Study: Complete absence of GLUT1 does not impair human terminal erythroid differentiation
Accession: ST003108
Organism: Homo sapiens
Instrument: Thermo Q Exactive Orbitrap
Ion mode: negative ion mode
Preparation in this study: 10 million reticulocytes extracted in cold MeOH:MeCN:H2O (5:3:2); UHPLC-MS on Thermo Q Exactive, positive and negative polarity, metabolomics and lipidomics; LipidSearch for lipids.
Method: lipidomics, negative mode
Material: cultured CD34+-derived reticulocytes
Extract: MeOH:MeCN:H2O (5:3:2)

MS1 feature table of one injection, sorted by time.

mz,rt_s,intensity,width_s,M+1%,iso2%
249.8169,282,1.9e4,11,-,-
421.1873,282,1.8e4,20,-,-
310.0038,282,1.6e4,11,-,-
244.9653,283,1.0e5,35,-,-
220.8728,283,9.5e4,44,-,-
171.8879,283,9.1e4,54,-,-
173.8849,283,6.4e4,52,-,-
213.9259,283,5.9e4,72,-,-
145.8645,283,5.5e4,6,-,-
257.9474,283,3.9e4,45,-,-
218.9218,283,3.7e4,35,-,-
179.9547,283,2.9e4,28,-,-
182.9294,283,1.8e5,25,14,45
211.9289,283,1.6e5,73,-,-
193.8535,283,1.2e5,59,-,-
187.8841,283,6.0e4,60,-,-
155.9102,283,4.5e4,49,-,-
214.9034,283,4.2e4,40,-,-
157.9073,283,3.3e4,55,-,-
239.9457,283,2.8e4,53,-,-
215.9017,283,2.7e4,34,-,-
377.0861,283,2.5e4,4,-,-
144.8686,283,2.4e4,49,-,-
197.9297,283,2.4e4,8,-,-
247.8199,283,2.0e4,14,-,-
194.8771,283,2.0e4,6,-,-
199.9013,283,1.9e4,16,-,-
176.9596,283,1.5e4,6,-,-
192.9581,283,1.8e5,5,-,-
190.8587,283,1.7e5,69,-,-
195.9327,283,8.6e4,4,-,-
237.9503,283,7.0e4,32,-,-
194.9552,283,5.9e4,5,-,-
197.9059,283,5.5e4,27,-,-
204.9242,283,4.9e4,4,-,-
222.9518,283,4.7e4,25,-,-
213.9056,283,4.6e4,41,-,-
186.8863,283,4.6e4,43,-,-
203.9996,283,4.5e4,5,-,-
231.9434,283,4.1e4,5,-,-
188.8832,283,4.0e4,5,-,-
249.8921,283,3.2e4,29,-,-
214.9237,283,3.2e4,9,-,-
177.9049,283,2.8e4,3,-,-
152.9356,283,1.9e4,2,-,-
220.9203,283,1.7e4,5,-,-
1160.1679,283,1.7e4,10,-,-
210.9310,284,1.8e5,47,-,-
192.8558,284,1.4e5,68,-,-
174.8283,284,1.4e5,4,-,-
219.9773,284,1.3e5,6,-,-
144.8653,284,1.0e5,69,-,-
212.9271,284,9.9e4,33,-,-
197.8517,284,9.7e4,4,-,-
146.8624,284,6.6e4,70,-,-
195.8547,284,6.5e4,5,-,-
176.9803,284,6.1e4,5,-,-
217.8779,284,6.1e4,23,-,-
341.1094,284,5.4e4,5,-,-
176.8255,284,5.0e4,3,-,-
271.9410,284,5.0e4,4,-,-
190.9854,284,3.5e4,10,-,-
202.9870,284,3.4e4,3,-,-
171.8845,284,3.1e4,5,-,-
178.9776,284,3.0e4,4,-,-
392.9655,284,2.7e4,3,-,-
132.8668,284,2.6e4,3,-,-
295.8203,284,2.4e4,2,-,-
219.8753,284,2.3e4,23,-,-
337.2368,284,2.3e4,6,-,-
320.8423,284,2.3e4,2,-,-
175.9617,284,2.1e4,3,-,-
169.8335,284,1.8e4,2,-,-
411.9358,284,1.8e4,3,-,-
393.9629,284,1.8e4,2,-,-
206.9214,284,1.8e4,2,-,-
186.8764,284,1.6e4,2,-,-
347.8611,284,1.6e4,2,-,-
299.0066,284,1.2e5,3,-,-
238.9688,284,1.0e5,9,-,-
283.0290,284,8.4e4,3,-,-
236.9919,284,6.1e4,3,-,-
381.0098,284,5.1e4,3,-,-
220.9957,284,4.7e4,4,-,-
434.2190,284,3.8e4,4,-,-
199.8493,284,3.8e4,4,-,-
211.9191,284,2.7e4,3,-,-
319.9538,284,2.7e4,2,-,-
274.9623,284,2.4e4,2,-,-
292.9348,284,2.4e4,2,-,-
179.9021,284,2.2e4,2,-,-
148.9692,284,1.6e4,3,-,-
157.0348,284,1.5e4,2,-,-
143.9904,285,1.8e5,3,-,-
243.9530,285,1.7e5,10,-,-
316.9793,285,1.4e5,3,-,-
387.0268,285,1.4e5,3,-,-
398.9823,285,8.7e4,3,-,-
317.9767,285,8.1e4,3,-,-
168.0019,285,5.1e4,4,-,-
318.9743,285,4.9e4,3,-,-
280.9788,285,4.9e4,2,-,-
185.9105,285,4.4e4,10,-,-
362.9823,285,4.2e4,2,-,-
480.9856,285,4.2e4,2,-,-
180.9229,285,3.9e4,5,-,-
399.9797,285,3.4e4,3,-,-
225.9944,285,3.4e4,2,-,-
400.9772,285,3.0e4,2,-,-
390.0013,285,2.8e4,2,-,-
307.9980,285,2.6e4,2,-,-
320.9717,285,2.4e4,2,-,-
481.9837,285,2.3e4,2,-,-
182.9208,285,2.3e4,5,-,-
240.9784,285,2.1e4,2,-,-
198.9751,285,2.1e4,2,-,-
172.9572,285,1.9e4,3,-,-
444.9855,285,1.8e4,2,-,-
174.0013,285,1.7e4,3,-,-
244.9528,285,1.5e4,9,-,-
305.0235,285,2.0e5,3,7,-
223.0199,285,2.0e5,3,-,-
200.9447,285,9.5e4,2,-,-
282.9485,285,5.6e4,3,-,-
181.9371,285,5.1e4,1,-,-
469.0298,285,4.6e4,4,-,-
305.0599,285,4.0e4,2,-,-
345.0160,285,3.7e4,5,-,-
261.8785,285,2.7e4,2,-,-
154.9464,285,2.6e4,4,-,-
288.8978,285,2.6e4,2,-,-
263.0127,285,2.4e4,4,-,-
181.0088,285,2.2e4,7,-,-
174.9536,285,2.0e4,4,-,-
285.9230,285,1.9e4,5,-,-
196.9939,285,1.8e4,3,-,-
329.1248,285,9.8e3,2,-,-
818.5929,286,3.2e4,6,40,-
176.9486,286,3.1e4,3,-,-
174.9333,286,2.8e4,6,-,-
160.9784,286,2.0e4,9,-,-
142.9431,286,1.9e4,6,-,-
161.0994,286,1.6e4,3,-,-
832.5120,286,1.6e4,9,-,-
158.9812,286,1.1e4,2,-,-
969.1922,286,1.0e4,2,-,-
200.8923,286,2.1e5,3,-,-
199.8966,286,6.1e4,3,-,-
226.9943,286,4.6e4,10,-,-
201.8923,286,3.7e4,2,-,-
278.8713,286,3.0e4,6,-,-
272.8836,286,1.9e4,2,-,-
178.9442,286,1.5e4,2,-,-
227.9896,286,1.5e4,5,-,-
277.8745,287,5.5e4,5,-,-
274.8794,287,5.2e4,5,-,-
482.2547,287,3.2e4,5,-,-
183.0041,287,3.0e4,19,-,-
354.8521,287,2.0e4,3,-,-
761.5830,287,1.9e4,5,-,-
158.9677,287,1.3e4,5,-,-
185.0450,287,1.3e4,5,-,-
182.9496,287,1.0e4,2,-,-
213.0766,287,3.2e4,72,-,-
197.9010,287,2.5e4,3,-,-
387.9563,287,1.8e4,4,-,-
437.2082,287,1.2e4,5,-,-
313.2388,287,1.2e4,7,-,-
273.1710,287,9.7e3,3,-,-
196.9010,287,1.4e5,4,-,-
231.0872,287,1.1e5,6,11,-
201.0763,287,3.6e4,78,-,-
263.0718,287,2.4e4,4,-,-
247.0823,287,2.3e4,6,-,-
303.1088,287,1.6e4,10,-,-
357.2287,287,1.1e4,2,-,-
926.4719,287,1.0e4,5,-,-
376.2260,288,7.4e4,6,25,-
215.0921,288,7.2e4,103,-,-
380.2576,288,7.0e4,5,24,-
145.0496,288,3.0e4,8,-,-
263.0354,288,2.4e4,5,-,-
289.0932,288,1.4e4,3,-,-
411.0239,288,1.4e4,4,-,-
189.0762,288,1.2e4,6,-,-
275.1139,288,1.2e4,6,-,-
223.1450,288,1.1e4,5,-,-
311.2230,288,9.6e3,11,-,-
159.0653,288,3.2e4,25,-,-
131.0338,288,3.0e4,8,-,-
836.5452,288,3.0e4,6,63,-
221.0608,288,2.3e4,5,-,-
482.7565,288,2.2e4,4,-,-
838.5606,288,2.2e4,7,51,-
203.0556,288,1.9e4,6,-,-
261.0981,288,1.3e4,7,-,-
215.0558,288,1.3e4,7,-,-
139.0221,288,1.3e4,3,-,-
279.1603,288,1.3e4,13,-,-
164.8882,288,1.2e4,3,-,-
